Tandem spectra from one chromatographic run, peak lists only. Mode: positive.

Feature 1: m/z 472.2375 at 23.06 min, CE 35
strong (>30%): 260.1451 264.0826 265.0129 266.2014 294.2014 311.2485 312.1552 343.0165 368.7828 427.4406

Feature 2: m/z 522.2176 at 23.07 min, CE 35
strong (>30%): 182.0349
medium (5-30%): 165.0452 314.1721 352.2282
weak (<5%): 248.3077 286.2612 360.4214 363.2060 390.0096

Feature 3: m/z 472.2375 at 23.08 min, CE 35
strong (>30%): 244.9712 264.0757 265.2472 266.1823 369.8860
medium (5-30%): 134.1312 288.7800 295.9455 335.2917 342.0215

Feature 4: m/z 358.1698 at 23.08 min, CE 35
strong (>30%): 271.2760 294.2310 297.0139 324.7606 341.7594 342.8558
medium (5-30%): 256.0603 296.0185 316.1436 337.2775

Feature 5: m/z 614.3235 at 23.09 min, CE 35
strong (>30%): 355.2931 484.7072 485.3970 533.0931 590.7320 596.2523
medium (5-30%): 356.2802 396.0753 454.1708 568.2393

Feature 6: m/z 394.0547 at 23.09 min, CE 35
strong (>30%): 364.0758
weak (<5%): 330.1915 348.0134 375.9142

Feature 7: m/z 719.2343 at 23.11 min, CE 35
strong (>30%): 549.2018 549.8039 701.9787
medium (5-30%): 394.2182 396.2910 439.0833 526.9854 532.4529 541.2728 554.3690

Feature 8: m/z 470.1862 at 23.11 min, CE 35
strong (>30%): 290.0730 295.0308 308.1061 380.1684 424.0694 434.0891 452.2210 458.7306
medium (5-30%): 259.0917 261.1475

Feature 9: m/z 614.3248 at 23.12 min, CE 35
strong (>30%): 340.0945 355.2128 356.1464 485.3155 595.5209 596.2484
medium (5-30%): 311.3170 483.9296 523.1937 570.3309

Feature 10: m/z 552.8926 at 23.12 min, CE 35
strong (>30%): 165.1493 182.1144 294.2448 365.1402 374.0600 423.3282 448.7283 486.7623 515.9883 535.4944

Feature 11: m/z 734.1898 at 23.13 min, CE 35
strong (>30%): 364.1492 393.9579 526.1289
medium (5-30%): 318.0025 496.1436 508.0042 535.6202 600.4743 601.8046 659.2581

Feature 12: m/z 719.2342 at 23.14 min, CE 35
strong (>30%): 379.3029 395.2159 527.1691 631.1384 701.0336
medium (5-30%): 396.3016 492.2419

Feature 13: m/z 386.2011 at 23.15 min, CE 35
strong (>30%): 136.1008 249.9781 258.2996 259.0075 272.9481 294.8900 340.3270 366.2314 367.8892
medium (5-30%): 270.1344

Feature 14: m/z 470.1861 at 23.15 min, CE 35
strong (>30%): 272.2609 290.2578 292.0429 338.1097 424.2070 426.3792 434.3935 442.0964 447.7278 452.3192

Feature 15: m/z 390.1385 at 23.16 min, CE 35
strong (>30%): 372.1679
medium (5-30%): 192.1052 210.0541 228.0802
weak (<5%): 148.0514 150.0490 328.2367

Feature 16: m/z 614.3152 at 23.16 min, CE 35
strong (>30%): 355.9427 484.4285 485.2979 523.5107 568.1552 570.0566 596.3929
medium (5-30%): 363.3182 573.2693 580.8932

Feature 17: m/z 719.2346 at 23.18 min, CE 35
strong (>30%): 245.0884 395.1261 395.9619 527.4775 587.1855 588.0225 603.2928 623.2772 701.4465
medium (5-30%): 498.1385

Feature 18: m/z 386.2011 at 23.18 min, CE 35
strong (>30%): 114.9471 178.0088 237.0696 258.7845 282.1722 295.0663 322.9981 325.6568 340.2986 368.1613

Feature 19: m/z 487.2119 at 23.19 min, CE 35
strong (>30%): 146.9671 264.7799 351.2205 358.1857 363.1172 383.1443 440.4808 468.7520 469.4314
medium (5-30%): 456.8756

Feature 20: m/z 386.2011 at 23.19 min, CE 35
strong (>30%): 208.7927 325.0657
medium (5-30%): 145.0296 162.8478 369.9640 370.6781
weak (<5%): 300.1641 346.8441 369.3534

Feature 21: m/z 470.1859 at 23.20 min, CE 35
strong (>30%): 218.9212 262.0497 290.2813 295.2299 337.9886 395.3650 424.2086 452.2716
medium (5-30%): 336.8386 388.0312

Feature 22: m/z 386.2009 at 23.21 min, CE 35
strong (>30%): 114.8719 259.1110 295.1483 311.9349 324.6631 338.2921 340.2538 368.3618 371.1501 376.8468

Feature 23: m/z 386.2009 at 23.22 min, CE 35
strong (>30%): 162.9043 208.8651 325.0030 370.7012
medium (5-30%): 144.9888 379.2623
weak (<5%): 126.9929 299.9605 369.2122

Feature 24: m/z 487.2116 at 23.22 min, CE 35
strong (>30%): 146.9891 369.3850 388.3443 397.1660 421.3623 469.1468
medium (5-30%): 334.9937 425.1408 446.0216 477.8766

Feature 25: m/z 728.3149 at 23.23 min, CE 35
strong (>30%): 464.8618 512.0594 596.7817 599.4217 662.4405 708.1946
medium (5-30%): 298.3647 497.9215 539.8229 547.1215

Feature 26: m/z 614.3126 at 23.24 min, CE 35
strong (>30%): 355.1042 356.3447 442.8968 443.9333 466.8162 484.1299 485.3907 502.7619 514.1098 568.0146

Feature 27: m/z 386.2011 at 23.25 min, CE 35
strong (>30%): 162.9703 208.9500 324.9316
medium (5-30%): 144.9714 370.2689 371.0970
weak (<5%): 126.9481 369.2416 379.1670

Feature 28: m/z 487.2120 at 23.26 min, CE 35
strong (>30%): 146.9027 279.1161 359.0389 361.2633 368.4106 397.1425 451.8340 469.2606
medium (5-30%): 146.1820 383.3286

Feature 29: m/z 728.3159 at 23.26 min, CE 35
strong (>30%): 464.4155 530.4047 566.3019 595.6815 596.4697 599.5233 635.6963
medium (5-30%): 507.3710 519.8385 524.0956

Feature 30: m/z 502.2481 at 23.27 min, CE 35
strong (>30%): 200.2305 208.7608 302.1694 325.0685 339.3177 340.2675 368.9935 373.3771 456.3438 485.3815

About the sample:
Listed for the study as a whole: Petroselinum crispum, blank sample
Instrument: LTQ-FT (Thermo Fisher Scientific)
Sample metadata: tissue: root; cultivar: Paramount; organism: Petroselinum crispum
Title: LC-MS analysis of parsley
